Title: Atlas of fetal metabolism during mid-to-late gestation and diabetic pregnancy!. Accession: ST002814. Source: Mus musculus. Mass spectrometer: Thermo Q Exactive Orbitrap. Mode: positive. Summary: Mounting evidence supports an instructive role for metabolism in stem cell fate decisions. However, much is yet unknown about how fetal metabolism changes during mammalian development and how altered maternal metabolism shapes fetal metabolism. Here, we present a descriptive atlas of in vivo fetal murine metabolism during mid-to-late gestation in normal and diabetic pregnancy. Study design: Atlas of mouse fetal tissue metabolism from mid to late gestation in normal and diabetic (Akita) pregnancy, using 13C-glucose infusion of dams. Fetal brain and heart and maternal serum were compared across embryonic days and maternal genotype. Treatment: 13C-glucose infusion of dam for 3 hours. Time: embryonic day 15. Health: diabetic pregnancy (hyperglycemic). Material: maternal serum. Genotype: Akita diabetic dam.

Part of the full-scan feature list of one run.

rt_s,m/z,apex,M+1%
709,285.1990,6.0e3,-
713,147.1584,1.5e5,-
713,147.1049,1.4e5,-
713,84.0810,7.6e4,-
713,160.0752,2.3e4,-
713,311.0341,1.4e4,-
713,367.0293,1.0e4,-
716,147.0924,3.3e5,8
716,147.1309,2.8e5,8
716,246.1802,6.9e4,15
716,147.0874,6.3e4,-
716,147.1030,4.4e4,-
716,345.0474,2.1e4,-
716,457.1391,1.9e4,-
716,435.0522,1.6e4,-
716,452.3198,1.3e4,-
716,279.2015,1.3e4,-
716,477.1485,1.2e4,-
716,212.1784,1.1e4,-
716,305.0264,9.4e3,-
720,191.1019,2.1e5,7
720,337.1807,2.0e5,15
720,185.0681,1.7e5,7
720,84.0811,1.3e5,-
720,359.1625,1.1e5,14
720,129.1020,1.1e5,-
720,267.0705,6.2e4,-
720,289.0524,4.9e4,-
720,361.1202,4.2e4,25
720,435.1573,4.1e4,-
720,475.1673,3.4e4,-
720,439.2013,3.2e4,-
720,483.2862,2.5e4,-
720,413.1752,2.5e4,-
720,402.1629,2.5e4,-
720,527.2497,2.4e4,-
720,317.2170,2.4e4,-
720,130.1019,2.1e4,-
720,559.1751,2.1e4,-
720,380.1804,2.0e4,-
720,169.0359,2.0e4,-
720,225.0894,1.9e4,-
720,204.1336,1.9e4,-
720,169.1175,1.9e4,-
720,130.0693,1.9e4,-
720,169.0866,1.7e4,-
720,74.0236,1.6e4,-
720,156.1014,1.3e4,-
720,353.1546,1.3e4,-
720,335.1854,1.2e4,-
720,331.1724,1.2e4,-
720,385.2427,1.1e4,-
723,147.1318,3.5e5,7
723,147.1075,2.8e5,-
723,147.1184,2.0e5,-
723,147.0948,1.6e5,16
723,147.0891,6.9e4,-
723,207.0499,5.5e4,-
723,284.1957,5.3e4,-
723,447.0315,3.5e4,-
723,413.1626,3.3e4,-
723,413.0703,2.8e4,-
723,212.1031,2.4e4,-
723,207.0913,2.3e4,-
723,112.0756,1.9e4,-
723,505.2678,1.8e4,-
723,375.1365,1.7e4,-
723,515.1597,1.5e4,-
723,525.0087,1.4e4,-
723,383.1019,1.4e4,-
723,762.2773,1.4e4,-
723,130.1256,1.3e4,-
723,391.1837,1.1e4,-
723,474.1708,1.1e4,-
723,531.1315,1.0e4,-
723,427.0387,9.2e3,-
723,139.1225,7.4e3,-
726,147.1599,2.6e5,7
726,257.1520,2.1e5,11
726,147.1172,1.0e5,-
726,174.1232,3.7e4,-
726,147.1271,3.5e4,-
726,340.1885,3.0e4,-
726,285.0680,1.7e4,-
726,169.1529,1.6e4,-
730,147.1253,6.9e4,-
730,147.1220,5.7e4,-
730,351.0441,1.7e4,-
730,195.0908,1.5e4,-
730,428.2737,1.4e4,-
730,128.0704,1.3e4,-
730,132.0902,1.1e4,-
730,139.1114,9.4e3,-
733,147.0658,3.2e5,-
733,147.1238,8.5e4,-
733,147.1369,8.2e4,-
733,147.0994,8.1e4,-
733,212.0115,3.2e4,-
733,551.0047,1.3e4,-
733,615.1181,1.2e4,-
733,368.0586,9.9e3,-
733,493.1778,8.4e3,-
737,173.1088,4.2e4,-
737,469.0137,2.8e4,-
737,347.0726,2.2e4,-
737,212.0734,1.4e4,-
737,212.1155,9.6e3,-
737,114.0549,8.5e3,-
740,369.0546,4.3e4,-
740,231.0683,4.1e4,-
740,416.0260,1.2e4,-
740,291.0777,1.2e4,-
740,385.0274,1.0e4,-
743,273.0673,1.6e4,-
743,431.0101,1.3e4,-
743,157.1080,9.2e3,-
743,296.2571,7.0e3,-
746,386.2050,2.3e5,18
746,175.0551,2.1e5,9
746,175.1781,1.6e5,-
746,175.1250,1.2e5,-
746,175.1334,4.4e4,-
746,363.0449,2.5e4,-
746,166.0858,1.0e4,-
746,392.2858,1.0e4,-
746,200.1830,8.9e3,-
750,158.0919,1.4e5,-
750,349.2290,7.8e4,-
750,219.1079,6.4e4,-
750,343.2049,5.1e4,-
750,70.0650,4.7e4,-
750,365.1870,4.2e4,-
750,212.1272,3.6e4,-
750,212.1049,2.8e4,-
750,130.0972,2.8e4,-
750,146.9799,1.5e4,-
750,141.0906,1.3e4,-
750,193.1329,1.2e4,-
750,408.1868,1.1e4,-
750,73.0632,1.1e4,-
750,248.1690,9.7e3,-
753,175.1111,2.2e5,-
753,175.0926,2.2e5,8
753,175.1287,6.5e4,-
753,371.2110,5.3e4,-
753,213.0740,4.2e4,-
753,295.0764,3.2e4,-
753,179.0899,1.9e4,-
753,393.1925,1.6e4,-
753,475.0377,1.5e4,-
753,317.0582,1.5e4,-
753,223.0956,1.4e4,-
753,259.0743,1.3e4,-
753,204.1224,1.1e4,-
753,180.0737,9.4e3,-
753,401.2460,7.9e3,-
757,212.0597,3.5e4,-
757,253.0953,2.0e4,-
757,235.0556,1.9e4,-
757,201.1152,1.8e4,-
757,212.0807,1.3e4,-
757,447.3447,1.1e4,-
757,87.0787,9.5e3,-
760,175.1803,2.1e5,8
760,175.1308,3.9e4,-
760,213.0936,2.3e4,-
760,243.1365,1.1e4,-
760,101.0711,1.0e4,-
763,175.1119,1.7e5,-
763,169.1331,1.3e4,-
763,130.0496,1.2e4,-
763,235.0973,8.1e3,-
763,136.0614,8.0e3,-
766,175.1442,2.1e5,-
766,219.0820,1.1e5,10
766,214.0984,3.4e4,-
766,144.9817,3.4e4,-
766,391.0507,1.4e4,-
766,295.9717,1.3e4,-
766,176.9610,1.3e4,-
766,346.0186,9.1e3,-
766,173.1280,8.0e3,-
766,157.0967,7.5e3,-
766,320.9262,7.2e3,-
770,175.0990,4.5e4,-
770,246.1326,1.1e4,-
770,982.6969,9.1e3,-
770,200.2004,7.3e3,-
773,391.9589,3.0e4,21
773,416.0261,1.0e4,-
773,215.1632,9.5e3,-
773,336.9137,8.8e3,-
773,357.9716,7.8e3,-
773,262.9428,7.6e3,-
773,365.2053,7.4e3,-
773,183.1011,7.1e3,-
773,462.1443,7.1e3,-
773,220.1814,6.9e3,-
777,175.0950,1.4e5,-
777,212.0623,3.3e4,-
